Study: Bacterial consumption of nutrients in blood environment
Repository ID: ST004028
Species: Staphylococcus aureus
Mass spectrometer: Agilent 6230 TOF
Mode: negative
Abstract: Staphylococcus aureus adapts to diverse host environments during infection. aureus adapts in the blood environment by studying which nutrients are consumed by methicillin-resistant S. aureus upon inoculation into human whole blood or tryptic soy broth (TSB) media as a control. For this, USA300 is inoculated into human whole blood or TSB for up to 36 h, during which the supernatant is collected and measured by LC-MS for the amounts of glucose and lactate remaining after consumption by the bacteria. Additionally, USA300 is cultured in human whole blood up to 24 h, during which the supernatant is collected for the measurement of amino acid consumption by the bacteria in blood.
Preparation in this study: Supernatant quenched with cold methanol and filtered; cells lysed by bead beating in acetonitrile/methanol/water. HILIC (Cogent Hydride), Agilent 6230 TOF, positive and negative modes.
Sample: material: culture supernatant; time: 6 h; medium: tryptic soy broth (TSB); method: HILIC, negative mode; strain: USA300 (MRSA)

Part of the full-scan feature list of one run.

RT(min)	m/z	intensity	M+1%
2.60	377.055	6.1e3	-
2.62	532.840	4.8e4	-
2.62	437.175	2.0e4	-
2.62	557.990	1.3e4	-
2.62	282.962	1.2e4	-
2.62	326.989	1.2e4	-
2.62	372.082	1.0e4	-
2.62	394.956	8.8e3	-
2.62	272.923	8.4e3	-
2.62	601.259	6.8e3	-
2.62	739.785	6.6e3	-
2.62	1071.418	6.5e3	62
2.62	334.926	6.3e3	-
2.63	478.064	1.2e4	-
2.63	540.168	1.1e4	-
2.63	564.206	1.0e4	40
2.63	171.009	9.2e3	-
2.63	594.213	6.2e3	-
2.63	171.064	6.0e3	-
2.63	323.030	6.0e3	-
2.65	685.244	4.7e4	36
2.65	409.144	4.5e4	21
2.65	423.160	4.4e4	-
2.65	242.076	2.7e4	-
2.65	395.127	1.8e4	-
2.65	380.085	1.7e4	-
2.65	197.894	1.6e4	-
2.65	435.031	9.0e3	-
2.65	218.032	7.7e3	-
2.65	437.053	7.2e3	-
2.67	1056.962	2.8e4	34
2.67	587.263	2.7e4	34
2.67	1158.987	1.9e4	35
2.67	268.988	1.7e4	-
2.67	264.944	1.6e4	-
2.67	254.912	1.4e4	-
2.67	424.154	1.2e4	-
2.67	311.167	1.2e4	-
2.67	337.054	1.1e4	-
2.67	226.862	1.0e4	-
2.67	701.048	1.0e4	-
2.67	301.058	9.3e3	-
2.67	367.103	8.1e3	-
2.67	198.896	6.1e3	-
2.67	570.176	6.0e3	-
2.68	550.024	3.0e4	15
2.68	166.968	1.7e4	-
2.68	887.918	1.5e4	-
2.68	168.986	1.3e4	-
2.68	362.026	1.2e4	-
2.68	581.093	1.1e4	-
2.68	291.046	8.7e3	-
2.68	184.984	8.0e3	-
2.68	113.933	7.4e3	-
2.68	174.946	6.1e3	-
2.68	297.151	5.7e3	-
2.70	669.982	5.0e4	14
2.70	229.046	4.9e4	-
2.70	572.005	4.6e4	16
2.70	652.799	2.2e4	-
2.70	789.941	2.1e4	18
2.70	568.200	1.9e4	-
2.70	231.044	1.6e4	-
2.70	239.074	1.3e4	-
2.70	325.182	1.2e4	-
2.70	498.057	1.0e4	-
2.70	516.227	9.6e3	-
2.70	401.079	8.5e3	-
2.70	180.978	7.9e3	-
2.70	181.019	6.7e3	-
2.70	665.164	6.2e3	-
2.70	791.229	5.9e3	-
2.72	130.927	1.2e4	-
2.72	499.138	8.9e3	-
2.72	1007.879	8.3e3	-
2.72	529.128	7.4e3	44
2.72	421.109	6.6e3	-
2.72	181.022	5.9e3	-
2.73	115.919	4.5e4	-
2.73	612.158	1.8e4	30
2.73	941.314	8.6e3	-
2.73	357.085	7.0e3	-
2.73	79.957	6.4e3	-
2.75	114.932	3.0e4	-
2.75	133.922	2.6e4	-
2.75	1053.873	1.6e4	24
2.75	1057.888	1.3e4	-
2.75	811.924	7.5e3	-
2.75	409.076	7.4e3	-
2.75	603.074	7.3e3	-
2.75	429.103	6.8e3	-
2.75	240.994	6.4e3	-
2.77	400.075	4.7e4	-
2.77	159.964	3.1e4	-
2.77	424.114	2.4e4	-
2.77	813.210	2.1e4	40
2.77	911.184	2.0e4	36
2.77	426.105	2.0e4	-
2.77	691.964	1.7e4	21
2.77	124.998	1.6e4	-
